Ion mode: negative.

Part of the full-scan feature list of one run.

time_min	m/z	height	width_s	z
11.27	258.821	2.3e1	12	-
11.27	117.923	2.1e1	11	-
11.27	265.141	1.7e1	17	-
11.27	217.826	1.4e1	15	-
11.27	175.863	8.1e0	6	-
11.29	144.892	3.0e1	10	-
11.29	244.851	2.9e1	10	-
11.29	308.774	2.0e1	16	-
11.29	102.961	1.9e1	27	-
11.31	102.933	3.2e1	30	-
11.31	390.794	1.0e1	4	-
11.33	270.858	3.2e1	23	-
11.33	305.779	1.8e1	6	-
11.33	300.771	1.6e1	10	-
11.33	638.594	1.3e1	10	-
11.33	248.848	1.2e1	4	-
11.33	163.881	1.0e1	7	-
11.33	186.881	1.0e1	8	-
11.33	534.712	9.1e0	12	-
11.34	342.844	2.4e1	13	-
11.34	530.692	1.6e1	3	-
11.36	306.777	3.1e1	9	-
11.36	304.778	2.4e1	29	-
11.36	188.882	1.8e1	19	-
11.36	444.687	1.7e1	8	-
11.36	259.814	1.6e1	10	-
11.36	158.933	1.0e1	9	-
11.38	144.889	3.0e1	21	-
11.38	148.900	2.1e1	23	-
11.38	457.788	1.5e1	6	-
11.38	488.769	1.4e1	12	-
11.38	112.980	1.2e1	18	-
11.38	187.886	1.2e1	8	-
11.38	317.747	1.0e1	13	-
11.38	181.889	8.1e0	15	-
11.39	340.851	2.8e1	46	-
11.39	303.771	1.6e1	7	-
11.39	114.932	1.1e1	31	-
11.41	244.845	2.4e1	10	-
11.41	304.771	1.8e1	7	-
11.41	324.748	1.2e1	7	-
11.43	342.839	2.0e1	12	-
11.43	418.785	1.8e1	13	-
11.44	101.964	2.2e1	28	-
11.44	129.932	1.2e1	10	-
11.44	592.642	8.2e0	8	-
11.46	459.779	7.7e0	8	-
11.48	390.793	1.3e1	9	-
11.48	134.891	1.2e1	51	-
11.48	402.794	8.1e0	6	-
11.50	344.851	2.4e1	19	-
11.50	305.778	1.9e1	8	-
11.51	564.710	1.2e1	10	-
11.51	416.768	7.3e0	9	-
11.53	246.853	2.3e1	17	-
11.53	178.837	8.5e0	5	-
11.55	176.855	1.8e1	10	-
11.55	140.893	1.7e1	13	-
11.55	104.925	1.1e1	16	-
11.55	634.660	7.4e0	6	-
11.56	250.858	1.7e1	7	-
11.58	302.780	2.5e1	7	-
11.58	240.860	2.4e1	18	-
11.58	126.902	1.4e1	12	-
11.58	422.779	8.1e0	9	-
11.60	206.868	1.5e1	10	-
11.60	346.841	1.0e1	12	-
11.61	457.783	1.6e1	9	-
11.61	198.892	9.1e0	9	-
11.63	174.858	3.6e1	31	-
11.65	117.924	2.4e1	21	-
11.65	145.896	1.3e1	7	-
11.65	364.705	8.1e0	6	-
11.67	340.850	2.5e1	4	-
11.67	136.884	1.7e1	11	-
11.67	644.617	1.5e1	4	-
11.67	187.882	1.5e1	17	-
11.67	192.881	9.6e0	10	-
11.67	112.981	9.1e0	7	-
11.68	304.775	2.7e1	15	-
11.68	566.667	1.1e1	9	-
11.68	217.826	7.1e0	5	-
11.70	320.745	2.0e1	17	-
11.70	165.894	8.1e0	10	-
11.70	123.967	8.1e0	10	-
11.70	478.705	7.1e0	5	-
11.72	306.779	2.8e1	16	-
11.72	429.794	2.3e1	11	-
11.72	362.719	1.2e1	10	-
11.72	475.806	9.1e0	8	-
11.73	321.748	1.5e1	8	-
11.73	136.887	1.4e1	20	-
11.75	342.845	2.6e1	12	-
11.75	204.886	1.9e1	7	-
11.77	244.855	1.8e1	8	-
11.77	318.756	1.3e1	10	-
11.77	243.854	1.3e1	18	-
11.77	104.930	9.9e0	13	-
11.78	174.860	2.7e1	6	-
11.78	145.893	1.5e1	19	-
11.78	166.883	1.3e1	11	-
11.78	538.698	1.1e1	8	-
11.78	248.933	9.0e0	6	-
11.80	262.816	2.3e1	7	-
11.80	198.895	1.6e1	9	-
11.82	246.852	2.8e1	10	-
11.82	201.886	2.1e1	29	-
11.82	146.927	1.5e1	9	-
11.84	457.782	1.6e1	4	-
11.84	188.877	1.3e1	7	-
11.84	138.885	1.0e1	17	-
11.84	189.887	1.0e1	7	-
11.85	301.773	1.5e1	7	-
11.85	298.798	1.4e1	10	-
11.87	101.965	2.5e1	57	-
11.87	140.896	2.5e1	35	-
11.87	148.897	1.8e1	10	-
11.87	430.783	1.5e1	9	-
11.87	310.776	1.3e1	11	-
11.87	113.923	5.1e0	8	-
11.89	244.846	2.5e1	6	-
11.89	144.885	2.4e1	10	-
11.89	176.856	2.1e1	8	-
11.89	118.922	1.7e1	43	-
11.89	134.890	9.5e0	21	-
11.90	308.776	2.1e1	8	-
11.90	531.707	1.8e1	12	-
11.90	163.883	1.3e1	9	-
11.90	352.822	9.1e0	13	-
11.92	198.889	1.6e1	13	-
11.92	158.936	1.0e1	12	-
11.94	418.776	2.2e1	5	-
11.94	258.822	1.9e1	20	-
11.94	178.877	1.4e1	6	-
11.94	642.649	7.1e0	9	-
11.94	112.984	7.1e0	11	-
11.95	243.812	1.1e1	14	-
11.97	458.775	9.1e0	13	-
11.97	324.738	7.1e0	6	-
11.99	429.786	2.3e1	24	-
11.99	204.888	1.3e1	6	-
11.99	390.774	1.3e1	6	-
11.99	180.933	1.1e1	18	-
11.99	208.863	1.0e1	7	-
12.01	102.933	3.2e1	37	-
12.01	418.778	2.5e1	5	-
12.01	531.698	1.9e1	11	-
12.01	129.931	1.0e1	8	-
12.01	420.782	9.1e0	8	-
12.02	160.931	1.5e1	4	-
12.02	126.905	7.1e0	13	-
12.04	145.890	1.4e1	11	-
12.04	167.969	7.9e0	9	-
12.06	118.923	1.8e1	80	-
12.06	316.857	1.1e1	12	-
12.06	849.481	7.1e0	10	-
12.07	146.925	2.2e1	8	-
12.07	302.776	2.0e1	15	-
12.07	190.882	2.0e1	6	-
12.07	485.270	1.9e1	32	-
12.07	640.675	1.1e1	8	-
12.07	562.707	1.0e1	10	-
12.07	113.920	1.0e1	10	-
12.07	379.782	5.8e0	12	-
12.09	143.893	2.9e1	4	-
12.09	137.003	1.6e1	17	-
12.09	308.771	1.5e1	10	-
12.09	318.743	1.1e1	8	-
12.09	294.803	8.1e0	11	-
12.12	344.841	2.4e1	8	-
12.12	270.854	2.1e1	13	-
12.12	306.777	1.8e1	9	-
12.12	145.896	1.4e1	8	-
12.12	188.883	1.3e1	9	-
12.12	527.701	1.1e1	11	-
12.16	144.893	2.6e1	27	-
12.16	189.843	9.1e0	9	-
12.16	123.962	5.1e0	6	-
12.18	144.890	3.2e1	9	-
12.18	448.735	1.7e1	16	-
12.19	220.825	1.2e1	12	-
12.19	189.883	9.1e0	12	-
12.19	234.862	7.5e0	8	-
12.21	206.873	1.1e1	12	-
12.21	316.737	1.1e1	9	-
12.21	138.883	7.0e0	17	-
12.23	401.792	1.6e1	16	-
12.23	181.885	8.1e0	11	-
12.23	476.705	7.5e0	6	-
12.24	117.924	2.4e1	52	-
12.24	148.894	1.4e1	6	-
12.24	319.742	1.3e1	9	-
12.24	410.772	7.1e0	7	-
12.26	146.893	3.1e1	21	-
12.26	146.919	2.0e1	5	-
12.28	390.796	1.4e1	7	-
12.28	176.893	1.4e1	5	-
12.28	486.265	9.8e0	8	-
12.29	340.851	2.7e1	28	-
12.29	258.822	1.4e1	7	-
12.29	594.664	1.2e1	10	-
12.29	218.826	1.2e1	14	-
12.29	444.700	1.0e1	6	-
12.29	301.778	8.5e0	4	-
12.29	129.932	8.1e0	19	-
12.29	885.416	4.1e0	10	-
12.31	137.001	1.2e1	6	-
12.31	494.729	1.1e1	7	-
12.33	320.742	1.6e1	7	-
12.33	182.932	8.1e0	12	-
12.35	174.893	1.9e1	11	-
12.35	198.894	1.4e1	6	-
12.35	527.713	1.2e1	11	-
12.35	265.142	1.1e1	15	-
12.35	167.968	7.9e0	15	-
12.35	348.827	6.1e0	7	-
12.36	176.854	2.4e1	15	-
12.36	240.858	2.3e1	13	-
12.36	142.887	2.0e1	15	-
12.36	652.618	9.1e0	8	-
12.38	593.149	2.1e1	16	-
12.38	143.896	2.0e1	19	-
12.38	190.885	1.8e1	11	-
12.38	180.936	1.3e1	6	-
12.38	247.809	6.1e0	6	-
12.40	176.889	1.4e1	11	-
12.40	134.887	1.1e1	23	-
12.40	114.930	9.1e0	7	-
12.40	530.683	8.1e0	12	-
12.40	232.814	6.5e0	9	-
12.41	340.854	3.0e1	6	-
12.41	190.882	2.0e1	6	-
12.41	144.917	8.7e0	5	-
12.43	304.772	1.9e1	10	-
12.43	250.863	1.2e1	10	-
12.43	104.927	1.1e1	23	-
12.43	390.789	9.1e0	6	-
12.43	123.966	8.1e0	18	-
12.45	344.839	2.7e1	9	-
12.45	667.582	5.1e0	8	-
12.46	529.706	1.6e1	16	-
12.46	101.921	4.1e0	9	-
12.48	653.654	7.1e0	12	-
12.48	186.935	6.1e0	8	-
12.50	144.890	3.1e1	8	-
12.50	246.842	2.1e1	8	-
12.50	140.897	2.0e1	26	-
12.50	102.962	1.7e1	14	-
12.50	206.867	9.1e0	10	-
12.50	362.744	7.1e0	7	-
12.52	238.867	1.3e1	6	-
12.52	158.932	1.0e1	20	-
12.53	240.859	2.4e1	12	-
12.53	143.892	1.7e1	6	-
12.53	180.937	1.4e1	10	-
12.53	234.868	8.1e0	11	-
12.53	341.842	7.1e0	9	-
12.55	816.486	1.0e1	9	-
12.57	478.701	1.3e1	12	-
12.57	178.935	8.1e0	8	-
12.58	190.885	1.4e1	12	-
12.58	148.894	1.4e1	16	-
12.58	345.845	1.1e1	9	-
12.58	101.938	7.1e0	9	-
12.60	340.852	2.9e1	8	-
12.60	238.859	1.7e1	7	-
12.60	596.654	1.0e1	8	-
12.60	366.771	9.1e0	12	-
12.60	192.886	8.6e0	6	-
12.62	562.692	1.4e1	4	-
12.62	198.895	1.3e1	6	-
12.62	430.788	1.2e1	9	-
12.62	268.863	6.1e0	11	-
12.64	270.860	2.6e1	9	-
12.64	206.872	2.0e1	9	-
12.64	529.722	1.3e1	7	-
12.64	242.891	1.3e1	11	-
12.64	199.846	1.1e1	9	-
12.64	532.726	6.7e0	8	-
12.64	127.924	6.1e0	14	-
12.65	593.138	1.5e1	8	-
12.65	390.792	1.0e1	10	-
12.65	177.857	8.1e0	11	-
12.67	134.892	1.5e1	13	-
12.67	488.783	1.4e1	12	-
12.67	442.689	9.1e0	10	-
12.69	430.795	1.1e1	8	-
12.70	167.966	8.5e0	13	-
12.70	303.784	7.4e0	9	-
12.72	342.843	2.9e1	19	-
12.72	101.931	1.5e1	9	-
12.72	642.636	1.3e1	7	-
12.72	309.161	1.3e1	10	-
12.72	114.933	9.1e0	6	-
12.74	270.856	2.3e1	6	-
12.74	220.824	1.4e1	7	-
12.74	166.885	1.1e1	8	-
12.75	240.854	2.4e1	11	-
12.75	143.895	1.4e1	19	-
12.75	476.709	7.1e0	8	-
12.75	601.678	6.0e0	8	-
12.77	146.892	2.7e1	15	-
12.77	189.852	1.6e1	13	-
12.77	490.768	1.5e1	9	-
12.77	242.896	1.5e1	8	-
12.77	566.688	1.3e1	11	-
12.77	206.871	1.2e1	9	-
12.77	129.929	1.2e1	10	-
12.77	163.885	1.1e1	7	-
12.77	260.858	6.4e0	8	-
12.77	128.924	5.1e0	11	-
12.79	123.966	7.1e0	8	-
12.81	142.882	1.8e1	11	-
12.81	144.919	1.0e1	6	-
12.81	446.729	7.1e0	12	-
12.81	192.884	4.1e0	8	-
12.82	429.784	1.9e1	6	-
12.82	160.929	1.4e1	32	-
12.82	178.835	7.7e0	8	-
12.84	117.926	3.1e1	6	-
12.84	816.489	7.1e0	7	-
12.84	483.716	6.1e0	9	-
12.86	344.846	2.5e1	11	-
12.86	176.853	2.3e1	29	-
12.86	204.885	1.1e1	11	-
12.86	192.920	7.5e0	9	-
12.87	137.003	1.6e1	12	-
12.87	348.818	1.0e1	9	-
12.87	237.866	9.7e0	9	-
12.87	241.804	7.9e0	9	-
12.89	102.965	2.1e1	7	-
12.91	140.896	1.7e1	30	-
12.91	148.896	1.1e1	17	-
12.91	319.749	8.1e0	9	-
12.91	343.855	7.9e0	8	-
12.91	280.777	6.1e0	13	-
12.92	486.272	3.6e1	20	-
12.92	311.161	3.0e1	27	-
12.92	240.856	2.2e1	12	-
12.92	270.860	1.9e1	9	-
12.92	457.791	1.5e1	9	-
12.92	174.895	1.4e1	16	-
12.92	815.482	1.2e1	11	-
12.92	144.922	1.1e1	9	-
12.92	118.892	1.1e1	8	-
12.92	208.859	1.0e1	7	-
12.92	366.770	9.1e0	9	-
12.94	174.858	3.7e1	5	-
12.94	180.930	1.2e1	9	-
12.94	533.713	1.0e1	14	-
12.96	142.888	2.3e1	10	-
12.96	262.815	1.8e1	8	-
12.96	304.782	1.1e1	11	-
12.98	146.922	2.0e1	18	-
12.98	204.879	1.8e1	20	-
12.98	113.924	8.1e0	7	-
12.99	142.893	1.4e1	12	-
12.99	593.141	1.3e1	11	-
12.99	119.919	5.1e0	5	-
13.01	144.891	2.3e1	9	-
13.01	246.850	1.7e1	16	-
13.01	503.724	8.1e0	5	-
13.03	146.892	2.5e1	9	-
13.03	167.968	1.2e1	13	-
13.03	182.933	1.1e1	22	-
13.03	189.880	6.1e0	8	-
13.04	137.006	1.7e1	16	-
13.04	114.933	1.2e1	18	-
13.04	243.842	6.1e0	14	-
13.06	144.915	1.2e1	8	-
13.06	254.832	1.1e1	11	-
13.06	192.917	1.1e1	8	-
13.06	178.936	7.1e0	7	-
13.06	129.931	7.1e0	8	-
13.08	102.958	1.4e1	12	-
13.08	312.166	4.1e0	9	-
13.09	201.887	3.1e1	47	-
13.09	180.934	1.5e1	9	-
13.09	136.889	1.4e1	4	-
13.09	564.704	1.0e1	11	-
13.09	199.845	9.1e0	10	-
13.09	126.903	8.1e0	9	-
13.11	342.840	2.3e1	16	-
13.11	178.849	1.9e1	7	-
13.11	242.898	1.3e1	8	-
13.11	101.926	9.0e0	6	-
13.13	117.923	3.1e1	20	-
13.13	189.849	8.1e0	8	-
13.13	345.848	5.1e0	12	-
13.15	486.278	2.6e1	7	-
13.15	320.748	2.0e1	7	-
13.15	638.661	8.1e0	7	-
13.15	123.963	8.1e0	10	-
13.18	518.962	2.7e1	7	-
13.18	136.886	1.3e1	6	-
13.18	144.921	9.1e0	8	-
13.18	125.923	8.1e0	5	-
13.20	244.848	1.9e1	13	-
13.21	240.855	2.5e1	5	-
13.21	190.884	2.4e1	13	-
